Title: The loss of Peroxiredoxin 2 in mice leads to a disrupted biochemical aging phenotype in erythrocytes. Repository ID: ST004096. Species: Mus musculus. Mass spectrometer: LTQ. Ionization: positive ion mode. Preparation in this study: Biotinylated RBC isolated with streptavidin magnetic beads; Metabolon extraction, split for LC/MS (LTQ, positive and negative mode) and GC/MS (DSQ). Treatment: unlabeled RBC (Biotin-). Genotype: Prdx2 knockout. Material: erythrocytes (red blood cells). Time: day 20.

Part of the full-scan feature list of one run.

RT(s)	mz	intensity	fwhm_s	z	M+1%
290	612.9	1.0e5	1	-	-
290	613.6	9.8e4	2	-	-
290	892.6	7.8e4	4	1	72
290	843.0	7.2e4	5	-	-
290	908.7	7.0e4	2	-	-
290	742.4	6.9e4	2	-	-
290	910.2	6.7e4	2	-	-
290	637.6	5.2e5	1	1	56
290	630.3	4.0e5	2	-	-
290	752.7	3.9e5	2	1	53
290	761.6	3.6e5	1	1	45
290	631.1	3.2e5	3	-	-
290	632.0	2.2e5	2	-	-
290	925.3	1.5e5	2	1	80
290	635.0	1.5e5	2	-	-
290	758.2	1.0e5	2	-	-
290	550.6	9.7e4	2	-	-
290	624.5	9.5e4	4	-	-
290	626.0	9.2e4	2	-	-
290	970.3	9.2e4	6	-	-
290	980.6	8.4e4	4	-	-
290	621.7	7.9e4	4	-	-
290	993.6	7.8e4	4	-	-
290	948.4	7.3e4	2	-	-
290	645.1	5.1e5	1	1	48
290	770.3	3.1e5	2	1	50
290	779.2	2.5e5	2	1	22
290	649.6	1.9e5	2	1	22
290	646.9	1.9e5	2	1	40
290	765.3	1.3e5	2	-	-
290	958.4	1.2e5	2	-	-
290	897.6	1.2e5	2	-	-
290	620.5	1.1e5	2	-	-
290	640.6	1.1e5	2	-	-
290	642.6	1.0e5	2	-	-
290	556.0	9.7e4	2	1	52
290	751.2	9.7e4	2	-	-
290	979.0	9.7e4	2	1	80
290	563.3	8.0e4	2	-	-
290	777.6	7.8e4	3	-	-
291	659.9	3.9e5	2	-	-
291	667.0	3.2e5	1	1	51
291	652.3	3.2e5	2	-	-
291	574.5	2.0e5	2	-	-
291	561.9	1.8e5	2	-	-
291	796.8	1.4e5	2	1	70
291	668.7	1.3e5	3	-	-
291	982.7	1.1e5	1	-	-
291	661.5	9.9e4	2	-	-
291	656.9	8.7e4	2	1	57
291	682.0	3.4e5	2	-	-
291	674.4	2.5e5	2	1	58
291	586.8	1.3e5	1	-	-
291	814.4	1.2e5	2	-	-
291	664.1	1.2e5	1	-	-
291	806.6	1.0e5	2	1	56
291	678.7	9.1e4	2	-	-
291	581.8	9.1e4	3	-	-
291	686.0	8.6e4	2	-	-
291	821.8	8.4e4	2	-	-
291	683.8	8.2e4	1	-	-
291	687.1	7.3e4	2	-	-
292	681.7	2.6e5	3	-	-
292	593.1	2.0e5	2	-	-
292	599.5	2.0e5	2	-	-
292	696.3	1.5e5	1	-	-
292	587.6	1.5e5	2	-	-
292	612.3	1.4e5	2	-	-
292	840.9	1.3e5	3	-	-
292	823.8	1.1e5	4	1	52
292	837.6	1.0e5	2	-	-
292	581.5	8.0e4	2	-	-
292	690.6	7.2e4	2	-	-
292	856.4	7.0e4	3	1	64
292	711.1	1.3e5	2	1	51
292	618.4	9.9e4	2	-	-
292	718.4	9.1e4	2	-	-
292	625.0	8.8e4	2	-	-
292	725.8	8.5e4	3	-	-
292	883.3	7.1e4	4	-	-
292	858.4	7.1e4	2	1	73
293	720.1	1.0e5	3	-	-
293	186.1	8.4e4	3	-	-
293	836.1	7.5e4	3	-	-
293	394.4	7.7e4	3	-	-
294	699.5	7.2e4	8	-	-
294	874.3	1.1e5	13	-	-
294	940.0	7.7e4	3	-	-
295	404.0	6.8e4	2	-	-
295	225.2	1.2e5	2	1	27
295	833.5	9.7e4	5	1	73
295	218.1	8.9e4	2	-	-
295	304.2	7.4e4	3	-	-
296	542.2	8.2e4	2	1	44
296	498.2	7.9e4	2	1	30
296	547.4	6.8e4	2	1	36
297	970.9	9.4e4	9	-	-
297	377.3	9.1e4	3	1	29
297	356.2	7.0e4	2	-	-
298	971.6	9.0e4	6	-	-
299	963.5	9.7e4	15	-	-
301	771.1	1.9e5	11	-	-
301	778.1	7.2e4	3	-	-
301	394.5	1.1e5	4	-	-
301	777.3	1.9e5	9	1	9
301	332.2	1.0e5	3	-	-
302	248.0	2.4e5	2	1	17
302	231.1	9.5e4	2	-	-
302	971.6	8.7e4	3	-	-
302	253.2	7.8e4	2	-	-
302	292.0	2.6e5	2	1	18
302	424.1	1.9e5	3	1	22
302	297.2	1.2e5	2	1	25
302	185.1	7.9e4	20	-	-
302	202.0	7.5e4	7	-	-
304	263.9	2.6e5	2	1	19
304	269.2	2.2e5	2	1	20
304	232.1	3.8e5	2	1	17
304	215.1	1.3e5	2	-	-
304	237.2	7.5e4	3	-	-
305	254.1	1.4e5	2	-	-
305	286.0	1.1e5	2	1	25
305	291.2	1.0e5	2	-	-
305	882.2	7.1e4	4	-	-
306	432.0	2.4e6	2	1	26
306	437.2	4.9e5	2	1	31
306	474.0	1.8e5	2	1	38
306	850.9	1.1e5	2	1	70
306	854.7	7.9e4	2	-	-
306	446.1	7.8e4	2	1	31
306	830.6	7.0e4	3	1	46
306	239.2	9.9e4	2	-	-
307	217.1	9.1e4	4	-	-
307	418.4	1.3e5	5	-	-
307	971.3	8.3e4	5	1	69
307	394.5	1.3e5	4	-	-
308	835.0	7.3e4	4	-	-
309	262.0	2.4e6	1	1	15
309	245.0	8.3e5	1	-	-
309	267.2	5.6e5	1	1	15
309	362.1	1.4e5	2	-	-
309	216.0	1.4e5	3	-	-
309	367.3	1.0e5	2	-	-
309	420.1	9.3e4	9	-	-
309	244.2	9.2e4	3	-	-
310	246.0	4.6e6	2	1	14
310	277.9	3.4e6	2	1	17
310	229.2	1.3e6	2	1	14
310	283.2	1.2e6	2	1	16
310	277.2	6.6e5	2	-	-
310	228.4	3.2e5	2	-	-
310	542.4	1.7e5	2	1	35
310	276.1	1.4e5	2	-	-
310	537.2	9.3e4	3	-	-
310	435.0	9.2e4	2	-	-
310	260.1	8.6e4	2	-	-
310	259.3	7.5e4	2	-	-
310	251.2	3.1e5	2	1	16
310	814.5	7.1e4	2	-	-
311	354.2	1.6e7	2	1	18
311	359.3	4.5e6	2	1	20
311	336.8	6.9e5	2	1	19
311	384.2	2.9e5	2	1	21
311	389.3	1.5e5	2	1	34
311	375.2	8.4e4	4	-	-
312	340.7	7.1e4	2	-	-
312	645.5	6.9e4	2	-	-
312	213.2	6.7e4	6	-	-
312	324.3	1.7e7	2	1	19
312	346.3	1.5e6	2	1	24
312	647.1	9.7e5	2	1	42
312	669.2	7.5e5	2	1	43
312	646.3	4.8e5	2	-	-
312	345.5	1.6e5	2	-	-
312	417.3	1.4e5	7	-	-
312	341.1	1.3e5	3	1	30
312	322.3	1.3e5	2	-	-
312	377.1	1.2e5	2	-	-
312	382.4	8.9e4	3	-	-
312	792.3	8.7e4	12	-	-
312	321.4	7.7e4	2	-	-
312	376.2	7.5e4	2	-	-
312	323.5	8.3e5	2	-	-
312	383.2	1.5e5	2	-	-
312	764.3	1.4e5	4	1	50
312	746.4	1.0e5	1	-	-
314	426.2	8.7e5	2	1	32
314	431.3	1.1e5	2	1	37
314	413.3	7.5e4	4	-	-
314	366.3	7.3e4	3	-	-
314	367.3	1.9e5	2	-	-
314	362.1	1.0e5	2	-	-
314	812.1	9.1e4	3	-	-
314	297.2	7.0e4	2	-	-
315	260.0	1.9e5	2	1	20
316	423.1	2.7e5	5	-	-
316	433.8	6.9e4	2	-	-
316	834.8	1.3e5	10	-	-
316	445.4	1.2e5	5	1	31
316	322.3	1.3e5	2	-	-
